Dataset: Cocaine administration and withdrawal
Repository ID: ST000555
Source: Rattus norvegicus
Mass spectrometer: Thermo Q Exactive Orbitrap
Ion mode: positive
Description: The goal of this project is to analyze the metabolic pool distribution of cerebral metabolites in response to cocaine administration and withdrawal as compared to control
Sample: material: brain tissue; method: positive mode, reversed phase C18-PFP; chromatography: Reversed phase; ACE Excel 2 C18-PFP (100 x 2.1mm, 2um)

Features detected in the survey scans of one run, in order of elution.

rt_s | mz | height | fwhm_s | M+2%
48 | 856.1 | 6.1e4 | 2 | -
48 | 676.9 | 5.1e4 | 6 | -
48 | 428.7 | 9.0e4 | 3 | 6
48 | 856.6 | 8.5e4 | 3 | 19
48 | 775.8 | 7.7e4 | 2 | -
48 | 427.9 | 4.9e4 | 3 | -
48 | 171.1 | 9.4e4 | 3 | -
48 | 758.1 | 6.8e4 | 2 | -
48 | 678.9 | 6.6e4 | 2 | -
48 | 325.1 | 3.9e4 | 3 | -
49 | 203.1 | 1.0e5 | 2 | -
49 | 990.7 | 2.7e4 | 3 | -
49 | 486.1 | 7.2e4 | 2 | -
49 | 619.3 | 2.7e4 | 2 | -
50 | 124.3 | 9.3e4 | 13 | -
50 | 504.1 | 7.9e4 | 4 | -
50 | 809.9 | 5.3e4 | 2 | -
50 | 101.2 | 3.4e4 | 12 | -
50 | 189.1 | 4.4e4 | 5 | -
50 | 403.7 | 2.8e4 | 2 | -
50 | 115.2 | 3.8e4 | 9 | -
51 | 123.1 | 7.1e4 | 3 | -
51 | 212.2 | 6.3e4 | 2 | -
52 | 295.1 | 4.1e4 | 3 | -
52 | 391.1 | 2.9e4 | 2 | 20
53 | 129.2 | 1.1e5 | 2 | -
53 | 130.2 | 8.7e4 | 2 | -
53 | 351.2 | 5.8e4 | 2 | 13
53 | 184.4 | 4.9e4 | 6 | -
53 | 251.2 | 2.7e4 | 3 | -
53 | 135.1 | 6.1e4 | 4 | -
53 | 764.0 | 3.8e4 | 3 | -
53 | 683.3 | 1.1e5 | 2 | -
53 | 648.8 | 5.5e4 | 3 | 14
53 | 192.1 | 3.1e4 | 6 | -
54 | 267.2 | 7.4e4 | 2 | -
54 | 143.2 | 6.6e4 | 3 | -
54 | 180.2 | 6.2e4 | 9 | -
54 | 219.2 | 1.2e5 | 2 | -
54 | 337.1 | 2.7e4 | 3 | -
55 | 249.1 | 1.0e5 | 3 | -
55 | 80.3 | 2.7e4 | 9 | -
55 | 433.9 | 1.2e5 | 2 | 7
55 | 136.1 | 6.2e4 | 2 | -
55 | 368.8 | 6.1e4 | 2 | -
55 | 212.1 | 4.2e4 | 2 | -
55 | 141.1 | 1.0e5 | 2 | -
55 | 391.1 | 4.6e4 | 2 | 12
55 | 224.1 | 3.4e4 | 10 | -
55 | 416.2 | 3.4e4 | 2 | -
56 | 154.1 | 8.9e4 | 2 | -
56 | 257.1 | 6.6e4 | 2 | -
56 | 256.2 | 4.2e4 | 2 | -
56 | 348.2 | 4.0e4 | 2 | -
56 | 514.8 | 2.9e4 | 3 | -
56 | 277.2 | 7.9e4 | 2 | -
56 | 456.0 | 6.7e4 | 2 | -
56 | 260.2 | 3.3e4 | 3 | -
57 | 534.1 | 1.0e5 | 2 | -
57 | 207.1 | 8.2e4 | 2 | -
57 | 215.9 | 3.2e4 | 4 | -
57 | 179.0 | 4.4e4 | 3 | -
57 | 305.0 | 3.3e4 | 3 | -
57 | 297.9 | 3.2e4 | 2 | -
58 | 486.9 | 1.2e5 | 2 | -
58 | 360.7 | 1.1e5 | 2 | -
58 | 360.1 | 7.0e4 | 2 | -
58 | 158.9 | 4.7e4 | 3 | -
58 | 318.9 | 3.7e4 | 2 | -
58 | 231.0 | 2.9e4 | 5 | -
58 | 209.1 | 5.7e4 | 4 | -
59 | 425.0 | 3.5e4 | 2 | -
59 | 157.1 | 4.9e4 | 3 | -
59 | 265.1 | 4.3e4 | 4 | -
59 | 242.6 | 3.2e4 | 2 | -
60 | 286.1 | 4.1e4 | 3 | -
60 | 946.1 | 6.5e4 | 2 | 15
61 | 148.1 | 7.0e4 | 3 | -
61 | 848.0 | 5.6e4 | 5 | -
61 | 926.7 | 5.6e4 | 6 | -
61 | 233.0 | 5.1e4 | 3 | -
61 | 221.0 | 2.9e4 | 3 | -
61 | 103.3 | 5.3e4 | 7 | -
61 | 882.0 | 3.9e4 | 4 | 22
61 | 225.0 | 3.2e4 | 2 | -
61 | 117.2 | 3.9e4 | 5 | -
62 | 810.8 | 7.2e4 | 4 | 14
62 | 855.7 | 3.2e4 | 5 | -
63 | 247.1 | 7.4e4 | 2 | -
63 | 227.6 | 6.6e4 | 2 | -
63 | 454.2 | 5.5e4 | 2 | -
63 | 641.7 | 5.3e4 | 2 | -
63 | 242.2 | 2.9e4 | 2 | -
63 | 167.1 | 9.9e4 | 3 | -
63 | 168.1 | 5.0e4 | 5 | -
64 | 203.2 | 9.2e4 | 2 | -
64 | 338.8 | 9.1e4 | 2 | 7
64 | 279.8 | 5.9e4 | 2 | -
64 | 261.8 | 4.5e4 | 3 | -
64 | 229.9 | 3.9e4 | 2 | -
64 | 335.9 | 3.6e4 | 2 | -
64 | 109.1 | 7.0e4 | 4 | -
64 | 996.3 | 5.1e4 | 3 | -
64 | 192.2 | 4.9e4 | 2 | -
65 | 108.3 | 7.0e4 | 4 | -
65 | 261.0 | 6.5e4 | 2 | -
65 | 187.0 | 5.7e4 | 2 | -
65 | 927.6 | 5.1e4 | 2 | -
65 | 845.3 | 4.8e4 | 2 | -
65 | 521.5 | 4.6e4 | 2 | -
65 | 852.2 | 3.1e4 | 3 | -
65 | 202.0 | 2.8e4 | 7 | -
65 | 352.8 | 1.0e5 | 2 | -
65 | 176.1 | 1.0e5 | 2 | -
65 | 933.3 | 6.7e4 | 2 | -
65 | 520.2 | 3.4e4 | 2 | -
65 | 941.6 | 3.2e4 | 2 | 28
65 | 995.7 | 3.0e4 | 2 | -
65 | 857.3 | 2.8e4 | 2 | -
66 | 840.0 | 1.1e5 | 2 | -
66 | 924.7 | 6.0e4 | 1 | -
66 | 981.1 | 5.1e4 | 1 | -
66 | 327.8 | 5.0e4 | 3 | -
66 | 839.1 | 3.0e4 | 3 | -
66 | 993.4 | 1.1e5 | 1 | -
66 | 107.2 | 7.2e4 | 2 | -
66 | 304.0 | 5.4e4 | 2 | -
66 | 136.2 | 4.3e4 | 2 | -
66 | 908.6 | 4.2e4 | 2 | -
66 | 989.7 | 3.4e4 | 3 | -
66 | 915.8 | 3.2e4 | 2 | -
67 | 301.7 | 1.2e5 | 2 | -
67 | 488.0 | 9.1e4 | 1 | -
67 | 653.5 | 3.7e4 | 1 | -
67 | 983.8 | 3.5e4 | 2 | -
67 | 485.6 | 8.7e4 | 1 | -
67 | 655.6 | 4.9e4 | 1 | -
67 | 533.5 | 4.1e4 | 1 | -
67 | 652.7 | 3.9e4 | 1 | -
67 | 899.1 | 3.8e4 | 2 | -
67 | 898.1 | 3.7e4 | 1 | -
67 | 971.9 | 2.8e4 | 2 | -
67 | 296.8 | 4.7e4 | 2 | -
67 | 300.0 | 3.9e4 | 3 | -
68 | 261.2 | 7.8e4 | 2 | -
68 | 286.0 | 6.1e4 | 1 | -
68 | 333.5 | 5.5e4 | 2 | -
68 | 289.1 | 2.9e4 | 3 | -
68 | 180.9 | 1.0e5 | 5 | -
68 | 990.1 | 9.0e4 | 3 | -
68 | 258.2 | 7.9e4 | 2 | -
68 | 415.6 | 6.1e4 | 3 | -
68 | 250.1 | 5.9e4 | 2 | -
68 | 215.2 | 4.7e4 | 2 | -
68 | 273.0 | 4.4e4 | 2 | -
68 | 454.2 | 3.9e4 | 7 | -
68 | 262.2 | 3.9e4 | 2 | -
68 | 497.6 | 2.9e4 | 3 | -
68 | 333.9 | 2.8e4 | 5 | -
69 | 113.2 | 5.9e4 | 2 | -
69 | 216.2 | 4.5e4 | 2 | -
69 | 189.1 | 3.5e4 | 2 | -
69 | 211.1 | 3.2e4 | 7 | -
69 | 284.5 | 2.9e4 | 3 | -
69 | 302.0 | 3.4e4 | 4 | -
69 | 105.1 | 8.5e4 | 5 | -
70 | 88.2 | 1.1e5 | 4 | -
70 | 80.2 | 8.5e4 | 5 | -
70 | 224.1 | 5.9e4 | 9 | -
72 | 286.2 | 3.8e4 | 3 | -
72 | 594.2 | 2.7e4 | 2 | -
73 | 282.1 | 1.2e5 | 3 | -
73 | 576.8 | 3.4e4 | 3 | -
73 | 286.3 | 3.0e4 | 3 | -
73 | 667.2 | 4.0e4 | 3 | 21
73 | 372.1 | 3.3e4 | 2 | -
74 | 675.3 | 9.0e4 | 2 | 24
74 | 684.5 | 2.7e4 | 3 | -
74 | 255.3 | 2.7e4 | 4 | -
74 | 756.3 | 9.0e4 | 3 | 26
74 | 258.1 | 7.3e4 | 3 | -
74 | 648.9 | 5.6e4 | 3 | -
74 | 144.2 | 5.2e4 | 4 | -
74 | 324.0 | 4.3e4 | 4 | -
74 | 648.3 | 2.7e4 | 2 | -
74 | 349.2 | 2.7e4 | 2 | -
75 | 730.1 | 8.5e4 | 2 | 14
75 | 338.7 | 3.4e4 | 4 | -
75 | 208.1 | 3.4e4 | 3 | -
75 | 765.4 | 3.3e4 | 1 | -
75 | 837.1 | 7.4e4 | 2 | -
75 | 896.7 | 6.8e4 | 3 | -
75 | 815.0 | 6.6e4 | 2 | -
75 | 811.1 | 6.0e4 | 3 | 15
75 | 824.0 | 3.6e4 | 3 | -
75 | 815.6 | 5.4e4 | 3 | -
75 | 976.6 | 4.5e4 | 1 | -
75 | 892.1 | 4.5e4 | 3 | 14
75 | 304.3 | 3.3e4 | 3 | -
76 | 971.9 | 1.1e5 | 2 | -
76 | 985.5 | 8.2e4 | 2 | -
76 | 990.5 | 6.4e4 | 4 | -
76 | 986.2 | 6.0e4 | 2 | -
76 | 360.2 | 4.5e4 | 2 | -
76 | 918.1 | 3.4e4 | 3 | -
76 | 892.7 | 3.2e4 | 3 | -
76 | 184.3 | 2.7e4 | 3 | -
76 | 281.9 | 8.9e4 | 2 | -
76 | 991.2 | 6.2e4 | 3 | -
76 | 478.2 | 5.9e4 | 2 | -
76 | 269.2 | 5.0e4 | 2 | -
76 | 138.4 | 4.3e4 | 2 | -
76 | 965.5 | 3.0e4 | 2 | -
76 | 82.9 | 2.8e4 | 8 | -
77 | 177.1 | 6.8e4 | 3 | -
77 | 240.4 | 5.1e4 | 5 | -
77 | 965.7 | 4.5e4 | 2 | -
77 | 332.1 | 1.2e5 | 3 | -
77 | 161.3 | 8.3e4 | 2 | -
77 | 253.1 | 5.8e4 | 2 | -
77 | 146.2 | 4.4e4 | 10 | -
77 | 172.2 | 3.9e4 | 2 | -
77 | 442.1 | 3.9e4 | 3 | -
77 | 330.1 | 3.7e4 | 3 | -
77 | 200.2 | 3.3e4 | 3 | -
77 | 204.2 | 2.9e4 | 3 | -
78 | 387.1 | 1.0e5 | 2 | -
78 | 376.1 | 4.7e4 | 4 | -
78 | 369.8 | 3.4e4 | 3 | -
78 | 148.1 | 7.8e4 | 2 | -
78 | 352.9 | 5.9e4 | 2 | -
78 | 193.1 | 5.2e4 | 3 | -
78 | 298.1 | 4.0e4 | 2 | -
78 | 325.1 | 2.7e4 | 4 | -
78 | 157.2 | 4.6e4 | 3 | -
78 | 189.2 | 3.4e4 | 3 | -
79 | 96.1 | 9.1e4 | 7 | -
79 | 314.9 | 7.5e4 | 2 | -
79 | 373.4 | 5.7e4 | 2 | -
79 | 242.2 | 5.0e4 | 10 | -
79 | 382.3 | 2.8e4 | 3 | -
79 | 671.7 | 3.3e4 | 3 | -
80 | 425.7 | 1.0e5 | 2 | -
80 | 672.4 | 9.8e4 | 4 | -
80 | 487.9 | 9.7e4 | 2 | -
80 | 269.2 | 7.9e4 | 2 | -
80 | 261.8 | 7.8e4 | 2 | -
80 | 370.9 | 7.7e4 | 2 | -
80 | 330.0 | 4.6e4 | 1 | -
80 | 213.1 | 3.9e4 | 10 | -
80 | 422.8 | 2.7e4 | 2 | -
80 | 205.2 | 4.9e4 | 4 | -
80 | 749.2 | 4.7e4 | 2 | 17
80 | 95.5 | 4.2e4 | 8 | -
80 | 433.0 | 2.8e4 | 3 | -
80 | 753.6 | 2.8e4 | 2 | -
80 | 542.0 | 2.7e4 | 2 | -
80 | 433.8 | 2.7e4 | 2 | -
81 | 402.2 | 2.8e4 | 4 | -
81 | 206.2 | 4.5e4 | 3 | -
81 | 544.0 | 4.3e4 | 2 | -
81 | 203.1 | 3.5e4 | 3 | -
81 | 278.1 | 5.6e4 | 2 | -
81 | 400.0 | 5.2e4 | 2 | -
81 | 221.0 | 4.4e4 | 5 | -
82 | 361.1 | 1.0e5 | 2 | -
82 | 510.1 | 9.9e4 | 2 | -
82 | 256.2 | 4.5e4 | 3 | -
82 | 232.1 | 3.0e4 | 3 | -
82 | 342.0 | 2.8e4 | 6 | -
82 | 136.1 | 1.2e5 | 2 | 12
82 | 349.0 | 6.3e4 | 5 | 17
82 | 314.2 | 3.4e4 | 2 | -
82 | 439.7 | 3.4e4 | 2 | -
82 | 353.5 | 3.3e4 | 2 | -
82 | 293.6 | 3.1e4 | 2 | -
83 | 383.1 | 1.2e5 | 2 | -
83 | 364.0 | 1.0e5 | 5 | -
83 | 151.0 | 8.8e4 | 3 | -
83 | 180.2 | 6.0e4 | 7 | -
83 | 226.2 | 5.0e4 | 2 | -
83 | 258.1 | 4.2e4 | 2 | -
83 | 369.8 | 3.3e4 | 2 | -
83 | 159.1 | 2.9e4 | 6 | -
83 | 218.1 | 5.4e4 | 2 | -
83 | 311.1 | 2.8e4 | 3 | -
83 | 485.9 | 5.7e4 | 3 | -
84 | 357.2 | 5.5e4 | 3 | 26
84 | 230.2 | 3.9e4 | 2 | -
84 | 201.1 | 2.7e4 | 15 | -
84 | 127.2 | 2.9e4 | 19 | -
85 | 208.1 | 6.2e4 | 2 | -
85 | 259.1 | 5.5e4 | 2 | -
85 | 331.0 | 4.2e4 | 2 | -
85 | 429.8 | 3.4e4 | 2 | -
85 | 209.9 | 3.3e4 | 5 | -
85 | 175.1 | 1.0e5 | 2 | -
85 | 211.0 | 3.8e4 | 2 | -
85 | 219.1 | 3.7e4 | 3 | -
85 | 304.2 | 3.6e4 | 3 | -
85 | 176.2 | 3.6e4 | 3 | -
85 | 247.1 | 3.3e4 | 2 | -
85 | 339.2 | 3.2e4 | 2 | -
86 | 346.1 | 9.5e4 | 4 | -
86 | 265.8 | 6.2e4 | 2 | -
86 | 275.3 | 4.0e4 | 3 | -
86 | 313.1 | 3.1e4 | 7 | -
86 | 268.1 | 1.0e5 | 2 | -
86 | 461.6 | 7.8e4 | 2 | -
86 | 288.1 | 4.1e4 | 2 | -
86 | 479.8 | 3.2e4 | 3 | -
86 | 473.8 | 5.6e4 | 2 | -
86 | 194.2 | 2.7e4 | 16 | -
87 | 193.0 | 4.6e4 | 3 | -
87 | 577.7 | 4.0e4 | 3 | -
87 | 699.5 | 2.7e4 | 5 | -
87 | 476.6 | 9.1e4 | 2 | -
87 | 699.9 | 7.1e4 | 2 | 22
87 | 406.7 | 6.9e4 | 2 | -
87 | 299.9 | 4.1e4 | 3 | -
87 | 237.1 | 3.0e4 | 3 | -
87 | 882.9 | 2.9e4 | 3 | -
88 | 389.9 | 4.2e4 | 2 | -
88 | 105.2 | 6.3e4 | 2 | -
88 | 196.0 | 5.8e4 | 2 | -
88 | 186.1 | 3.8e4 | 2 | -
88 | 391.1 | 2.8e4 | 3 | -
88 | 207.2 | 2.7e4 | 2 | -
88 | 439.8 | 3.7e4 | 2 | -
88 | 431.2 | 3.1e4 | 3 | -
89 | 95.9 | 7.0e4 | 2 | -
89 | 566.9 | 5.6e4 | 2 | -
89 | 83.0 | 3.3e4 | 3 | -
89 | 804.2 | 9.1e4 | 2 | -
89 | 819.4 | 7.2e4 | 2 | -
89 | 138.2 | 6.2e4 | 2 | -
89 | 176.1 | 4.3e4 | 2 | -
89 | 89.3 | 1.1e5 | 2 | -
89 | 414.6 | 4.8e4 | 2 | -
89 | 669.7 | 3.1e4 | 4 | -
90 | 561.8 | 9.7e4 | 1 | 11
90 | 724.6 | 2.7e4 | 2 | -
90 | 191.3 | 5.3e4 | 3 | -
90 | 193.0 | 4.1e4 | 3 | -
90 | 723.9 | 3.1e4 | 2 | -
90 | 354.0 | 3.0e4 | 3 | -
91 | 375.1 | 8.4e4 | 2 | -
91 | 322.9 | 5.1e4 | 2 | -
91 | 297.1 | 3.2e4 | 2 | -
91 | 387.8 | 4.2e4 | 1 | 30
91 | 438.1 | 3.0e4 | 3 | -
92 | 510.1 | 1.2e5 | 2 | -
92 | 380.1 | 9.4e4 | 2 | -
92 | 257.1 | 7.6e4 | 2 | -
92 | 397.1 | 4.3e4 | 2 | -
92 | 391.1 | 3.1e4 | 2 | -
92 | 248.9 | 2.9e4 | 4 | -
92 | 379.5 | 5.9e4 | 2 | -
92 | 405.6 | 6.8e4 | 2 | -
92 | 146.2 | 5.2e4 | 2 | -
92 | 95.4 | 4.3e4 | 5 | -
92 | 203.1 | 3.1e4 | 2 | -
93 | 140.2 | 5.0e4 | 2 | -
93 | 540.2 | 4.9e4 | 2 | -
93 | 289.9 | 2.7e4 | 2 | -
93 | 96.1 | 1.1e5 | 2 | -
93 | 467.4 | 4.1e4 | 2 | -
93 | 253.0 | 3.1e4 | 2 | -
94 | 318.1 | 5.7e4 | 2 | -
94 | 178.1 | 5.7e4 | 2 | -
94 | 284.0 | 4.0e4 | 2 | -
94 | 334.9 | 3.1e4 | 2 | -
94 | 237.1 | 5.6e4 | 2 | -
94 | 271.1 | 5.4e4 | 2 | -
94 | 310.2 | 1.1e5 | 6 | -
95 | 194.1 | 1.1e5 | 2 | -
95 | 504.4 | 6.6e4 | 2 | -
95 | 243.2 | 5.6e4 | 2 | -
95 | 269.2 | 5.0e4 | 2 | -
95 | 190.2 | 4.5e4 | 2 | -
95 | 361.3 | 3.4e4 | 2 | -
95 | 226.2 | 5.1e4 | 2 | -
95 | 472.8 | 3.4e4 | 1 | 16
95 | 490.0 | 3.0e4 | 3 | -
95 | 485.4 | 3.0e4 | 2 | 23
96 | 221.1 | 3.9e4 | 3 | -
97 | 259.1 | 5.8e4 | 2 | -
97 | 189.1 | 4.5e4 | 5 | -
97 | 654.9 | 3.1e4 | 1 | -
97 | 393.1 | 2.9e4 | 2 | -
97 | 378.1 | 2.8e4 | 15 | -
97 | 239.1 | 3.8e4 | 3 | -
97 | 455.2 | 3.5e4 | 2 | -
98 | 253.2 | 8.7e4 | 2 | -
98 | 234.1 | 7.0e4 | 2 | -
98 | 427.2 | 4.9e4 | 2 | -
98 | 264.1 | 4.3e4 | 3 | -
98 | 569.1 | 3.1e4 | 3 | -
98 | 255.2 | 2.9e4 | 5 | -
98 | 456.1 | 5.0e4 | 5 | -
